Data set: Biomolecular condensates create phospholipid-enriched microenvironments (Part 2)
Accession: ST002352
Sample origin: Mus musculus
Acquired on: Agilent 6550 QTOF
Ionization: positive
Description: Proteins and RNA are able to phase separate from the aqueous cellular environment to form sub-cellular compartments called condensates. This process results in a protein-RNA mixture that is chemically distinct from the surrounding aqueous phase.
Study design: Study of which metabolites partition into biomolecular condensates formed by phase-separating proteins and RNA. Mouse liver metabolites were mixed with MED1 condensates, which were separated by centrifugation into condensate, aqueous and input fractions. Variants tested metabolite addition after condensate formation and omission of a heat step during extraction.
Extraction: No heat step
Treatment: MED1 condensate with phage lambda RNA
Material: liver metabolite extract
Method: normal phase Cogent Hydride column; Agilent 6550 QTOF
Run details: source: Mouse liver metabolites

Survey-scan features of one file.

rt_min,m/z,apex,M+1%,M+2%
9.94,331.1,2.1e5,12,-
9.94,205.1,1.9e5,-,-
9.94,295.1,1.6e5,-,-
9.94,84.0,7.5e4,-,-
9.94,102.1,5.1e4,-,-
9.96,290.3,1.9e5,18,-
9.96,118.1,6.0e4,-,-
9.97,306.1,4.4e4,-,-
9.99,249.1,4.1e5,12,-
9.99,176.1,3.7e4,-,-
10.02,330.1,2.2e5,-,-
10.04,314.1,3.3e5,-,-
10.05,292.1,2.0e7,-,-
10.05,370.1,1.2e5,-,-
10.05,159.1,1.0e5,-,-
10.07,186.1,9.1e4,-,-
10.09,349.1,4.0e5,8,6
10.09,188.1,2.5e5,-,-
10.09,246.1,1.0e5,-,-
10.12,703.6,3.1e5,41,11
10.12,234.1,1.8e5,-,-
10.12,350.1,6.4e4,37,-
10.14,636.1,1.1e5,-,-
10.15,217.1,3.9e5,10,-
10.15,90.1,3.8e5,-,-
10.15,44.0,1.3e5,-,-
10.15,345.0,7.6e4,-,-
10.15,345.1,3.8e4,-,-
10.17,346.0,2.2e5,12,-
10.17,637.1,1.3e5,-,-
10.17,118.1,5.2e4,-,-
10.22,638.1,1.7e5,24,-
10.27,371.1,1.2e5,-,-
10.27,187.1,9.9e4,-,-
10.29,127.1,3.0e5,-,-
10.29,143.1,9.4e4,-,-
10.30,568.3,4.5e5,32,12
10.30,233.1,6.9e4,-,-
10.32,247.1,1.2e5,-,-
10.37,544.3,5.5e5,-,-
10.39,607.2,5.7e5,36,21
10.39,315.1,2.3e5,-,-
10.39,899.2,6.5e4,-,-
10.47,147.1,3.8e5,-,-
10.47,130.1,1.7e5,-,-
10.50,385.1,3.6e4,-,-
10.54,520.3,1.3e6,28,-
10.54,664.1,3.3e5,25,-
10.54,332.5,6.2e4,-,-
10.55,189.1,2.2e5,-,-
10.55,598.3,1.6e5,31,-
10.55,454.4,9.6e4,27,-
10.55,159.1,3.8e4,-,-
10.57,568.3,1.2e6,30,9
10.57,646.3,1.3e5,38,-
10.57,217.1,4.6e4,-,-
10.58,574.3,1.2e5,31,-
10.58,448.3,1.2e5,28,-
10.60,452.4,6.8e4,-,-
10.62,450.4,4.6e4,-,-
10.62,118.1,4.0e4,-,-
10.63,544.3,1.5e6,30,16
10.63,602.3,3.5e5,33,10
10.63,622.3,1.7e5,-,-
10.63,162.1,4.1e4,-,-
10.65,426.4,6.0e5,26,24
10.65,235.1,1.6e5,-,-
10.65,180.1,7.1e4,-,-
10.67,524.4,3.5e6,26,5
10.67,600.3,7.4e4,32,-
10.70,424.3,2.0e5,28,-
10.70,542.3,1.6e5,32,-
10.72,522.4,1.3e6,27,-
10.72,230.1,2.1e5,-,-
10.73,234.1,1.9e5,-,-
10.73,510.4,9.2e4,-,-
10.75,400.3,2.2e5,24,-
10.77,520.3,1.3e6,27,-
10.78,398.3,7.8e4,-,-
10.82,496.3,3.3e6,25,4
10.87,624.1,4.5e4,-,-
10.87,916.2,4.2e4,-,-
10.88,116.1,5.9e4,-,-
10.90,494.3,5.8e4,-,-
10.93,242.3,4.2e4,-,-
10.95,274.3,8.4e4,-,-
11.03,160.1,4.4e5,8,-
11.05,293.1,2.4e7,22,4
11.10,623.1,3.6e5,24,-
11.10,915.2,1.9e5,35,-
11.11,331.0,1.4e5,-,-
11.11,857.2,9.4e4,-,-
11.13,235.1,8.3e6,9,1
11.16,217.1,6.0e4,-,-
11.18,185.2,6.7e4,-,-
11.21,132.1,1.1e6,5,-
11.26,348.1,5.2e5,13,-
11.26,139.1,1.1e5,-,-
11.28,233.1,5.9e4,-,-
11.29,189.1,2.2e5,-,-
11.31,235.2,5.5e5,15,-
11.31,143.1,7.6e4,-,-
11.31,171.1,6.8e4,-,-
11.31,254.2,6.7e4,-,-
11.33,307.1,2.5e6,12,2
11.33,104.1,2.1e5,-,-
11.35,145.1,3.7e4,-,-
11.39,249.1,1.3e6,10,-
11.39,125.1,6.6e4,-,-
11.41,240.2,7.5e4,-,-
11.43,187.1,5.6e6,7,-
11.46,125.1,1.5e5,-,-
11.48,210.1,3.9e5,10,-
11.48,201.1,6.5e4,-,-
11.48,127.1,5.7e4,-,-
11.49,122.1,2.0e5,-,-
11.51,226.2,3.1e5,17,-
11.51,157.1,6.1e4,-,-
11.53,352.1,3.2e5,14,-
11.53,60.1,1.1e5,-,-
11.53,239.2,5.2e4,-,-
11.54,613.2,4.3e5,26,13
11.56,143.1,4.0e5,9,-
11.58,138.1,1.7e5,-,-
11.58,288.2,1.4e5,17,-
11.59,111.1,2.1e5,-,-
11.59,212.2,1.5e5,-,-
11.61,124.1,6.1e5,-,-
11.63,102.1,2.3e5,-,-
11.63,235.2,1.1e5,-,-
11.63,428.0,5.8e4,-,-
11.64,190.2,1.3e5,-,-
11.64,97.1,7.3e4,-,-
11.66,216.1,4.2e4,-,-
11.69,177.1,7.7e4,19,-
11.71,118.1,1.4e7,5,-
11.71,176.1,2.0e6,8,1
11.73,315.1,4.2e5,11,-
11.73,122.1,1.3e5,-,-
11.74,225.1,4.4e4,-,-
11.74,629.2,4.1e4,-,-
11.76,351.2,1.5e6,14,2
11.76,198.2,4.2e4,-,-
11.89,59.1,2.8e5,-,-
11.89,367.1,2.7e5,-,-
11.89,191.1,1.5e5,-,-
11.89,337.9,4.5e4,-,-
11.96,115.1,4.2e4,-,-
11.99,277.1,4.8e4,-,-
12.01,205.1,8.8e4,-,-
12.02,158.1,3.5e5,10,-
12.07,202.2,9.5e4,-,-
12.09,144.1,9.3e5,8,5
12.09,156.1,1.0e5,-,-
12.11,138.1,1.1e5,-,-
12.12,260.2,4.7e5,16,-
12.24,191.1,2.7e5,9,-
12.24,143.1,6.2e4,-,-
12.47,365.2,1.1e5,18,-
12.57,177.1,1.6e6,6,1
12.57,173.1,1.2e5,12,-
12.57,159.1,3.7e4,-,-
12.59,246.2,1.6e5,15,-
12.63,247.2,1.1e5,15,-
12.69,205.1,2.1e5,11,-
12.77,186.1,1.5e5,-,-
12.88,248.1,5.8e4,-,-
13.13,232.2,1.9e6,12,1
13.13,129.1,1.2e6,5,-
13.13,276.2,4.5e4,-,-
13.45,489.1,4.1e4,-,-
13.48,309.1,6.9e4,-,-
13.68,224.1,5.4e5,14,-
13.73,306.2,8.5e4,-,-
13.78,261.1,2.4e5,16,-
13.78,262.1,5.6e4,-,-
13.81,218.1,4.1e5,12,-
13.86,194.1,4.9e4,-,-
13.86,290.2,4.6e4,-,-
13.88,276.1,1.0e5,-,-
13.96,276.2,4.0e4,-,-
14.31,385.1,3.9e4,-,-
14.32,248.1,4.2e5,13,-
14.36,371.1,1.4e5,-,-
14.36,249.1,4.3e4,-,-
14.37,189.1,4.9e5,9,-
14.49,204.1,3.4e6,9,1
14.67,141.1,2.0e5,-,-
14.80,131.1,6.7e4,-,-
15.13,162.1,4.6e6,7,1
15.23,147.1,8.5e4,-,-
15.33,258.1,2.5e6,9,1
15.33,336.1,3.1e5,14,-
15.33,362.1,6.8e4,-,-
15.63,174.1,3.8e4,-,-
15.73,247.1,1.3e5,-,-
16.26,309.1,1.3e5,-,-
16.54,307.1,6.6e6,-,-
16.80,235.1,5.0e5,10,-
17.27,294.1,3.5e6,-,-
17.42,132.1,1.2e5,-,-
17.43,295.1,5.5e5,10,-
17.57,160.1,3.0e5,-,-
17.73,930.2,4.8e4,-,-
17.80,346.0,2.7e5,14,-
17.86,638.1,5.9e4,-,-
18.21,146.1,6.1e4,-,-
18.36,133.1,8.6e4,-,-
18.39,147.1,1.4e5,-,-
19.12,367.1,1.7e5,9,-
19.20,337.1,3.9e4,-,-
19.27,315.1,8.6e6,10,-
19.27,329.1,1.1e6,12,-
19.29,314.1,1.9e5,-,-
19.34,160.1,3.2e5,9,-
19.43,317.1,1.7e5,-,-
19.70,184.1,9.8e4,-,-
20.53,317.1,8.0e4,-,-
21.19,317.1,4.6e4,-,-
21.20,309.1,9.4e4,-,-
21.47,309.1,9.4e4,-,-
21.55,309.1,9.2e4,-,-
21.80,321.1,3.8e4,-,-
22.00,351.2,1.9e6,14,-
22.08,353.2,4.6e4,-,-
22.23,59.1,3.1e5,-,-
22.23,329.1,1.7e5,-,-
23.16,513.9,3.8e4,-,-
23.17,313.0,5.9e4,-,-
23.34,314.0,2.4e5,19,-
23.55,294.1,4.6e5,-,-
23.57,366.2,8.1e4,-,-
23.57,328.0,7.5e4,-,-
23.57,358.0,5.0e4,-,-
23.68,350.2,5.1e4,-,-
23.73,236.0,5.1e4,-,-
23.75,365.2,5.2e5,-,-
23.85,294.1,4.7e5,-,-
23.92,235.1,3.1e5,-,-
23.98,174.1,5.5e4,-,-
24.00,321.1,4.3e4,-,-
24.07,292.1,9.8e5,-,-
24.08,294.1,5.0e5,-,-
24.11,307.1,9.1e6,12,2
24.23,294.1,6.0e5,-,-
24.46,294.1,9.1e5,-,-
24.55,329.1,2.6e5,-,-
25.19,294.1,1.2e6,-,-
25.26,293.1,1.1e7,-,-
25.27,295.1,2.1e5,-,-
25.69,317.1,3.7e4,-,-
25.75,317.1,3.8e4,-,-
25.89,329.1,4.4e5,12,-
26.02,314.1,7.8e4,-,-
26.08,315.1,2.0e6,-,-
26.08,317.1,4.4e4,-,-
26.18,316.1,2.1e5,-,-
26.41,171.1,5.9e4,9,-
26.45,117.1,3.7e4,-,-
26.53,170.1,2.5e6,8,1
26.53,111.1,1.3e5,7,9
26.53,198.2,5.5e4,11,7
26.55,208.1,2.5e5,9,8
26.55,265.2,1.1e5,13,-
26.55,184.1,8.5e4,11,-
26.55,147.1,4.3e4,-,-
26.56,104.1,1.6e6,5,-
26.56,136.9,4.0e5,5,16
26.56,234.9,2.2e5,-,-
26.56,134.1,2.1e5,-,-
26.56,332.9,2.0e5,7,29
26.56,39.0,1.4e5,-,-
26.56,369.0,1.4e5,11,14
26.56,236.2,1.0e5,16,21
26.56,156.1,8.5e4,11,8
26.56,178.1,7.2e4,16,-
26.56,407.0,6.9e4,14,25
26.56,155.1,5.5e4,12,18
26.56,236.9,5.1e4,-,-
26.56,444.9,4.2e4,13,29
26.58,115.1,6.6e4,16,-
26.58,155.1,4.1e4,16,23
26.58,86.1,3.7e4,-,-
26.60,148.1,6.2e4,9,-
26.60,157.2,5.2e4,12,-
26.61,176.1,3.9e4,13,-
26.66,117.1,6.1e4,-,-
26.70,59.1,3.3e5,3,-
26.70,176.1,4.0e4,-,-
26.71,365.2,3.3e5,15,3
26.73,351.2,5.4e5,16,3
26.73,661.1,7.0e4,25,21
26.75,330.1,7.4e4,-,-
26.76,331.1,1.4e6,11,8
26.78,345.1,4.0e5,13,9
26.93,645.1,4.2e4,-,-
27.01,330.1,5.7e4,-,-
